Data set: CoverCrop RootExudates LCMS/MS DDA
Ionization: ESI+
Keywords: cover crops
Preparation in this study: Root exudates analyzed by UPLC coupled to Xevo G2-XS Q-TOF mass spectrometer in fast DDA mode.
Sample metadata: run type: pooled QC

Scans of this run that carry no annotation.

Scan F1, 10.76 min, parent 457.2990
85.1058 (31), 109.0992 (37), 127.0462 (28), 133.1034 (71), 135.0420 (59), 135.1206 (37), 185.1375 (36), 211.1453 (28), 253.1586 (31), 275.1081 (97), 275.1225 (32), 399.3120 (100), 411.3310 (32), 421.3506 (33)

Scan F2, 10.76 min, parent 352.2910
79.0571 (67), 81.0701 (51), 83.0912 (54), 95.0871 (100), 97.1044 (21), 107.0864 (31), 109.0988 (28), 109.1051 (21), 135.1225 (28), 137.1299 (21), 147.1225 (27), 163.1570 (32), 194.1953 (24), 236.1246 (21)

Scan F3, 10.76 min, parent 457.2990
69.0701 (21), 105.0718 (16), 135.0424 (41), 135.0510 (33), 149.1397 (30), 185.1342 (18), 257.2313 (18), 271.1752 (21), 274.1893 (19), 275.1129 (100), 281.1494 (25), 341.2146 (18), 342.2199 (17), 383.3306 (18)

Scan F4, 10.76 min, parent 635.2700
103.0248 (79), 112.1128 (76), 393.1965 (55), 437.4876 (85), 443.1523 (58), 518.2772 (95), 525.5726 (53), 555.2838 (68), 577.4472 (100), 589.3051 (64), 599.4593 (50), 604.2085 (53), 617.3812 (52), 617.4266 (88)

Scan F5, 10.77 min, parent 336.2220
81.0686 (44), 95.0927 (49), 111.0285 (38), 125.0210 (38), 165.0539 (48), 246.2333 (46), 255.1215 (45), 263.1581 (45), 263.1817 (39), 264.1513 (100), 277.1915 (48), 294.2142 (52), 296.2300 (45), 336.2233 (86)

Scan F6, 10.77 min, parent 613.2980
115.0857 (11), 133.0835 (9), 338.3052 (6), 355.3032 (7), 453.2394 (10), 458.2722 (5), 459.2759 (14), 487.2720 (100), 488.2740 (28), 505.2736 (5), 528.3130 (5), 572.2919 (49), 573.3005 (15), 613.2905 (11)

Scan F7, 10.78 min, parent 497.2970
135.0464 (100), 147.1164 (14), 149.1394 (17), 153.0584 (13), 165.1299 (15), 189.1657 (19), 217.2047 (12), 221.2338 (13), 245.1231 (11), 275.2722 (12), 401.3543 (11), 411.3342 (25), 429.3439 (10), 439.3203 (32)

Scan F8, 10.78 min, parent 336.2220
57.0711 (73), 83.0909 (100), 95.0808 (56), 107.0453 (60), 145.0998 (58), 181.0253 (60), 207.1093 (58), 219.0986 (64), 219.1841 (76), 259.0604 (62), 295.2035 (91), 300.2785 (62), 303.2264 (60), 336.2233 (84)

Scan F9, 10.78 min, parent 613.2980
337.2975 (8), 457.2606 (7), 459.2781 (23), 459.3013 (9), 485.2711 (10), 487.2731 (100), 488.2736 (32), 488.2874 (12), 531.2556 (7), 572.2813 (17), 572.2984 (29), 573.2857 (9), 573.3096 (9), 613.2908 (11)

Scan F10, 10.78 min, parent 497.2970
133.1015 (11), 135.0468 (100), 147.1211 (22), 153.0527 (24), 153.0609 (24), 285.1465 (12), 287.2852 (12), 305.2827 (13), 395.3364 (13), 411.3272 (32), 413.3103 (10), 429.3438 (20), 439.3183 (18), 457.3374 (24)

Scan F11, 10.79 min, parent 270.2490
69.0729 (11), 102.0903 (10), 102.1006 (5), 116.1104 (6), 117.0219 (4), 129.0724 (7), 157.0996 (6), 172.0973 (6), 181.1082 (7), 185.1186 (5), 187.1554 (9), 200.2031 (100), 207.0884 (5), 241.0846 (8)

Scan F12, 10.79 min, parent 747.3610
245.1410 (5), 265.1664 (5), 273.0437 (5), 369.2310 (5), 385.1650 (12), 385.1861 (100), 386.1764 (11), 386.1975 (6), 504.3093 (5), 517.3820 (8), 521.7994 (6), 576.1896 (9), 607.3428 (5), 733.3590 (5)
